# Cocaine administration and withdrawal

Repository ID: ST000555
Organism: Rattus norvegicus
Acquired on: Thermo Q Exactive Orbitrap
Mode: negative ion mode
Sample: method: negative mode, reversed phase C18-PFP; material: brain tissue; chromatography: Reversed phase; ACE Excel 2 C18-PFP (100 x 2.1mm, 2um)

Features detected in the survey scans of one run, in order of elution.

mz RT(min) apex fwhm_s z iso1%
245.1 2.18 7.9e3 2 - -
694.2 2.18 7.2e3 5 - -
665.0 2.18 6.9e3 4 - -
856.4 2.18 6.7e3 8 - -
790.2 2.18 6.5e3 3 - -
442.4 2.18 6.4e3 2 - -
600.1 2.18 6.2e3 5 - -
489.3 2.18 6.2e3 2 1 51
529.2 2.18 5.9e3 9 - -
898.2 2.18 5.7e3 3 - -
569.9 2.19 4.6e4 1 1 39
434.2 2.19 3.0e4 2 1 26
559.9 2.19 2.8e4 2 - -
415.2 2.19 2.3e4 2 - -
849.3 2.19 1.3e4 1 1 23
854.3 2.19 1.2e4 4 - -
316.2 2.19 1.1e4 3 - -
231.1 2.19 1.0e4 2 - -
858.4 2.19 9.2e3 3 - -
693.2 2.19 7.6e3 3 - -
344.3 2.19 7.0e3 2 - -
317.3 2.19 6.9e3 3 - -
680.2 2.19 6.8e3 3 1 53
889.3 2.19 6.8e3 2 - -
306.2 2.19 6.5e3 2 - -
782.9 2.19 6.5e3 3 - -
235.2 2.19 6.5e3 3 - -
890.5 2.19 6.3e3 2 - -
516.1 2.19 6.0e3 3 - -
620.8 2.19 5.9e3 3 - -
451.2 2.19 5.8e3 2 - -
638.4 2.19 5.4e4 2 - -
551.2 2.19 3.8e4 2 1 40
639.4 2.19 3.6e4 1 1 35
844.2 2.19 2.6e4 2 1 37
637.4 2.19 2.0e4 2 - -
642.3 2.19 2.0e4 2 - -
548.4 2.19 1.5e4 3 - -
335.4 2.19 1.1e4 3 - -
866.2 2.19 1.0e4 2 - -
775.3 2.19 9.1e3 3 - -
843.0 2.19 9.0e3 2 - -
249.0 2.19 8.9e3 5 - -
559.1 2.19 8.5e3 3 - -
583.2 2.19 8.3e3 2 - -
372.2 2.19 8.0e3 4 - -
998.5 2.19 6.3e3 6 - -
883.3 2.19 6.3e3 3 - -
591.1 2.19 5.8e3 2 - -
616.3 2.19 5.7e3 2 - -
350.2 2.20 3.4e4 3 1 37
178.1 2.20 3.3e4 2 1 21
340.1 2.20 2.5e4 2 - -
116.1 2.20 1.2e4 2 - -
527.1 2.20 1.1e4 3 - -
324.2 2.20 9.8e3 2 1 35
374.2 2.20 9.2e3 2 1 31
868.1 2.20 9.2e3 2 - -
97.0 2.20 8.4e3 2 - -
978.1 2.20 8.0e3 2 - -
546.8 2.20 7.6e3 2 - -
481.2 2.20 7.5e3 2 - -
370.2 2.20 7.5e3 2 - -
897.4 2.20 7.4e3 3 - -
162.1 2.20 7.3e3 2 - -
376.1 2.20 7.2e3 3 - -
973.8 2.20 7.1e3 5 1 83
174.1 2.20 6.9e3 2 - -
903.2 2.20 6.8e3 2 - -
666.2 2.20 6.0e3 4 - -
839.1 2.20 4.6e4 2 1 59
301.1 2.20 2.0e4 2 - -
630.8 2.20 1.6e4 2 1 60
339.3 2.20 1.6e4 2 - -
861.4 2.20 1.5e4 2 1 55
724.1 2.20 1.5e4 2 1 39
864.2 2.20 1.1e4 3 - -
505.1 2.20 1.1e4 3 1 39
524.1 2.20 9.8e3 5 1 51
653.1 2.20 9.8e3 3 - -
732.5 2.20 9.6e3 3 - -
172.1 2.20 9.4e3 2 - -
281.2 2.20 9.3e3 3 - -
336.1 2.20 5.8e3 2 - -
260.1 2.21 3.8e4 2 1 25
420.2 2.21 3.2e4 2 1 35
330.2 2.21 2.5e4 2 1 28
258.1 2.21 2.4e4 2 - -
445.1 2.21 1.9e4 2 - -
926.3 2.21 1.4e4 2 1 59
458.1 2.21 1.0e4 2 - -
444.4 2.21 8.9e3 2 - -
298.2 2.21 8.4e3 3 - -
610.2 2.21 8.3e3 4 - -
265.2 2.21 7.9e3 3 - -
673.2 2.21 7.7e3 3 - -
749.5 2.21 7.3e3 1 - -
328.2 2.21 6.9e3 4 - -
729.1 2.21 5.9e3 3 - -
674.2 2.21 5.8e3 2 - -
276.1 2.22 1.4e4 2 - -
877.3 2.22 5.9e3 3 - -
660.2 2.22 5.7e3 3 - -
297.1 2.23 2.4e4 2 - -
288.2 2.23 9.6e3 2 - -
654.0 2.24 2.2e4 2 1 41
712.9 2.24 2.6e4 3 1 33
651.1 2.24 1.8e4 3 - -
773.0 2.24 6.1e3 2 - -
416.2 2.25 4.1e4 2 1 35
714.3 2.25 8.7e3 3 - -
363.2 2.25 6.7e3 3 - -
461.2 2.25 6.4e3 6 - -
730.0 2.26 8.9e3 3 1 61
227.2 2.26 6.6e3 3 - -
732.1 2.26 6.6e3 4 - -
373.2 2.27 2.5e4 2 - -
367.1 2.27 1.4e4 3 - -
414.2 2.27 1.0e4 4 1 31
607.4 2.27 8.4e3 4 - -
728.1 2.27 6.4e3 4 - -
380.2 2.27 6.2e3 3 - -
455.2 2.27 1.6e4 2 1 29
608.1 2.27 1.5e4 2 - -
782.4 2.27 6.3e3 3 - -
498.9 2.28 3.9e4 2 1 31
282.1 2.28 2.1e4 2 - -
271.1 2.28 1.1e4 2 - -
521.2 2.28 7.5e3 3 - -
352.3 2.28 7.3e3 3 - -
289.1 2.28 5.9e3 2 - -
701.5 2.29 5.4e4 2 - -
784.2 2.29 2.4e4 3 1 29
172.2 2.29 2.0e4 2 - -
192.1 2.29 1.7e4 4 - -
868.3 2.29 1.0e4 3 - -
423.1 2.30 2.7e4 2 1 26
450.3 2.30 1.6e4 5 1 29
863.1 2.30 6.9e3 4 1 38
807.0 2.31 1.1e4 4 - -
806.3 2.31 9.6e3 3 1 43
384.2 2.31 8.0e3 2 - -
931.9 2.31 6.2e3 2 - -
397.2 2.31 4.2e4 2 1 26
815.9 2.31 1.7e4 3 1 33
396.2 2.31 1.6e4 3 - -
388.3 2.31 1.1e4 2 - -
815.5 2.31 8.3e3 3 - -
831.4 2.31 7.0e3 6 - -
413.1 2.31 6.9e3 2 - -
216.2 2.31 6.5e3 4 - -
911.5 2.31 6.2e3 3 1 65
269.2 2.31 6.1e3 3 - -
210.1 2.31 6.0e3 4 - -
816.6 2.32 1.2e4 4 1 24
411.3 2.32 1.0e4 2 - -
493.2 2.32 9.5e3 2 - -
188.1 2.32 8.5e3 2 - -
278.0 2.32 6.6e3 2 - -
234.1 2.32 6.5e3 3 - -
453.1 2.32 5.9e3 3 - -
543.8 2.32 5.8e3 3 - -
149.0 2.33 1.2e4 4 1 14
550.4 2.33 1.1e4 2 - -
287.2 2.33 8.5e3 2 - -
493.9 2.33 8.4e3 2 - -
417.2 2.33 6.2e3 2 - -
299.1 2.34 9.9e3 3 - -
416.1 2.34 8.5e3 2 - -
762.9 2.34 1.6e4 2 - -
244.1 2.34 9.6e3 3 - -
694.0 2.34 5.8e3 4 - -
258.1 2.35 2.9e4 2 1 14
265.2 2.35 1.2e4 2 - -
233.1 2.35 1.0e4 2 - -
373.2 2.37 2.4e4 4 1 21
393.3 2.37 7.1e3 3 - -
801.5 2.38 2.7e4 2 1 41
395.2 2.38 9.4e3 2 - -
668.2 2.38 6.0e3 3 - -
740.1 2.38 5.7e3 5 1 60
122.0 2.38 3.9e4 2 - -
326.1 2.38 2.5e4 3 - -
248.0 2.38 2.4e4 2 - -
812.3 2.38 6.3e3 4 1 71
468.1 2.38 6.3e3 3 - -
389.2 2.39 5.1e4 2 1 23
330.2 2.39 9.9e3 2 - -
204.0 2.39 9.2e3 2 - -
310.1 2.39 7.5e3 2 - -
272.1 2.39 6.3e3 2 - -
484.1 2.39 6.1e3 2 - -
325.0 2.40 1.1e4 2 - -
383.3 2.40 9.6e3 2 1 20
466.2 2.40 7.2e3 3 1 46
444.1 2.41 2.2e4 2 1 40
178.1 2.41 7.0e3 2 - -
648.3 2.41 6.7e3 4 1 46
354.2 2.42 1.3e4 2 1 26
458.2 2.42 1.1e4 2 1 47
